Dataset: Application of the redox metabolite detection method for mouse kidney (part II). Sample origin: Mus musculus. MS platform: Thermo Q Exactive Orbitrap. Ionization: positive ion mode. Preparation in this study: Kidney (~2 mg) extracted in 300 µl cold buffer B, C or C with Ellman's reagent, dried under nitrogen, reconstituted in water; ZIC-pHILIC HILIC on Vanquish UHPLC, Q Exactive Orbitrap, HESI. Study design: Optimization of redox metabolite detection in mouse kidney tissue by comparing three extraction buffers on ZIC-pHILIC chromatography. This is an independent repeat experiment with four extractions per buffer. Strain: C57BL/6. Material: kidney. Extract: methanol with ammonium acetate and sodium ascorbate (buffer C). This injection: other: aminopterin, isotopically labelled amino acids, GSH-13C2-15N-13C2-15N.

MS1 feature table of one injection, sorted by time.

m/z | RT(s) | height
246.145 | 606 | 1.8e5
457.169 | 606 | 1.7e5
483.150 | 606 | 1.5e5
774.053 | 606 | 1.5e5
704.578 | 606 | 1.3e5
399.235 | 606 | 1.2e5
260.124 | 606 | 1.1e5
337.079 | 608 | 1.1e6
212.043 | 608 | 1.1e6
630.071 | 608 | 9.8e5
249.063 | 608 | 9.1e5
347.025 | 608 | 7.0e5
348.213 | 608 | 6.3e5
281.149 | 608 | 6.1e5
228.071 | 608 | 5.2e5
202.107 | 608 | 4.5e5
345.142 | 608 | 4.5e5
276.103 | 608 | 4.3e5
405.009 | 608 | 3.2e5
422.036 | 608 | 3.2e5
516.426 | 608 | 2.6e5
205.072 | 608 | 2.2e5
213.016 | 608 | 2.2e5
625.115 | 608 | 2.1e5
388.182 | 608 | 2.1e5
649.079 | 608 | 1.9e5
350.156 | 608 | 1.8e5
259.092 | 608 | 1.6e5
308.127 | 608 | 1.6e5
286.176 | 608 | 1.6e5
315.058 | 608 | 1.6e5
168.065 | 608 | 1.5e5
342.213 | 608 | 1.4e5
954.105 | 608 | 1.2e5
193.054 | 608 | 1.1e5
241.154 | 608 | 9.9e4
441.019 | 608 | 8.9e4
226.180 | 608 | 8.4e4
157.013 | 608 | 8.2e4
131.034 | 608 | 8.1e4
188.055 | 610 | 5.5e5
288.155 | 610 | 5.3e5
138.055 | 610 | 5.2e5
428.176 | 610 | 4.7e5
420.163 | 610 | 4.6e5
277.116 | 610 | 4.0e5
146.980 | 610 | 3.8e5
142.050 | 610 | 2.9e5
242.078 | 610 | 2.7e5
295.059 | 610 | 2.6e5
327.085 | 610 | 2.2e5
206.079 | 610 | 2.2e5
322.066 | 610 | 2.1e5
373.173 | 610 | 1.7e5
209.077 | 610 | 1.5e5
264.039 | 610 | 1.4e5
375.151 | 610 | 1.3e5
319.161 | 610 | 1.3e5
322.124 | 610 | 1.2e5
148.080 | 610 | 1.2e5
792.590 | 610 | 1.2e5
227.064 | 610 | 1.2e5
228.018 | 610 | 1.1e5
167.154 | 610 | 1.1e5
333.165 | 610 | 1.1e5
293.134 | 610 | 1.1e5
320.052 | 610 | 9.1e4
347.192 | 610 | 8.7e4
151.096 | 610 | 8.0e4
511.097 | 612 | 4.5e5
112.050 | 612 | 2.8e5
615.155 | 612 | 2.4e5
652.053 | 612 | 1.7e5
385.146 | 612 | 1.3e5
171.005 | 612 | 1.3e5
332.138 | 612 | 1.2e5
589.148 | 612 | 1.0e5
330.008 | 612 | 9.4e4
124.059 | 612 | 8.1e4
361.073 | 612 | 7.7e4
320.034 | 615 | 8.1e5
233.026 | 615 | 7.7e5
282.118 | 615 | 6.3e5
357.122 | 615 | 6.2e5
256.102 | 615 | 4.5e5
305.145 | 615 | 3.5e5
450.158 | 615 | 3.1e5
281.116 | 615 | 2.2e5
324.059 | 615 | 2.2e5
260.053 | 615 | 2.1e5
330.202 | 615 | 2.0e5
333.202 | 615 | 1.7e5
248.124 | 615 | 1.5e5
236.998 | 615 | 1.4e5
172.072 | 615 | 1.3e5
421.335 | 615 | 1.3e5
254.087 | 615 | 1.2e5
332.045 | 615 | 1.1e5
252.053 | 615 | 1.1e5
190.034 | 615 | 1.1e5
205.118 | 615 | 1.1e5
517.430 | 615 | 9.6e4
263.160 | 615 | 9.5e4
274.176 | 615 | 8.5e4
171.100 | 615 | 8.4e4
429.180 | 615 | 8.0e4
304.150 | 615 | 7.7e4
341.107 | 617 | 1.1e6
256.094 | 617 | 9.7e5
126.103 | 617 | 8.0e5
255.008 | 617 | 3.4e5
357.081 | 617 | 2.2e5
358.208 | 617 | 1.8e5
336.008 | 617 | 1.8e5
664.172 | 617 | 1.6e5
271.129 | 617 | 1.5e5
215.016 | 617 | 1.2e5
302.098 | 617 | 1.1e5
288.119 | 617 | 9.6e4
174.998 | 617 | 8.8e4
232.118 | 617 | 8.1e4
141.091 | 617 | 7.7e4
231.097 | 619 | 8.9e5
303.166 | 619 | 4.8e5
231.011 | 619 | 2.8e5
277.046 | 619 | 2.7e5
376.171 | 619 | 2.2e5
235.038 | 619 | 1.9e5
295.150 | 619 | 1.9e5
371.229 | 619 | 1.8e5
286.095 | 619 | 1.5e5
226.055 | 619 | 1.3e5
232.043 | 619 | 1.3e5
301.150 | 619 | 1.3e5
140.126 | 619 | 1.2e5
367.121 | 619 | 1.1e5
213.048 | 619 | 1.0e5
139.018 | 619 | 9.3e4
317.145 | 619 | 8.9e4
304.100 | 619 | 8.8e4
72.081 | 619 | 8.5e4
351.176 | 619 | 7.7e4
451.240 | 621 | 4.0e5
206.113 | 621 | 3.9e5
318.129 | 621 | 3.4e5
365.105 | 621 | 3.1e5
267.134 | 621 | 2.4e5
180.087 | 621 | 2.2e5
300.167 | 621 | 2.0e5
332.156 | 621 | 1.9e5
241.118 | 621 | 1.8e5
439.142 | 621 | 1.7e5
375.224 | 621 | 1.7e5
217.191 | 621 | 1.5e5
276.155 | 621 | 1.5e5
332.193 | 621 | 1.4e5
303.111 | 621 | 1.3e5
274.103 | 621 | 1.2e5
253.008 | 621 | 1.1e5
436.342 | 621 | 1.1e5
244.030 | 621 | 1.1e5
289.175 | 621 | 1.1e5
170.012 | 621 | 1.1e5
532.121 | 621 | 9.2e4
568.185 | 621 | 8.5e4
300.191 | 623 | 1.1e6
283.140 | 623 | 1.1e6
321.129 | 623 | 1.0e6
337.160 | 623 | 6.7e5
697.102 | 623 | 6.5e5
589.079 | 623 | 4.2e5
527.158 | 623 | 3.6e5
146.165 | 623 | 3.6e5
278.987 | 623 | 3.2e5
287.135 | 623 | 3.1e5
332.145 | 623 | 3.1e5
719.084 | 623 | 3.1e5
284.196 | 623 | 3.0e5
290.084 | 623 | 2.1e5
387.010 | 623 | 1.9e5
324.192 | 623 | 1.9e5
138.049 | 623 | 1.8e5
275.171 | 623 | 1.7e5
231.026 | 623 | 1.6e5
265.009 | 623 | 1.4e5
311.164 | 623 | 1.3e5
393.018 | 623 | 1.3e5
249.045 | 623 | 1.2e5
296.951 | 623 | 1.1e5
467.187 | 623 | 1.1e5
241.018 | 623 | 1.1e5
349.032 | 623 | 9.6e4
369.213 | 623 | 9.1e4
74.024 | 623 | 9.1e4
331.977 | 623 | 9.1e4
314.134 | 623 | 8.9e4
257.098 | 623 | 8.6e4
292.046 | 623 | 8.4e4
433.193 | 623 | 7.6e4
319.161 | 623 | 7.0e4
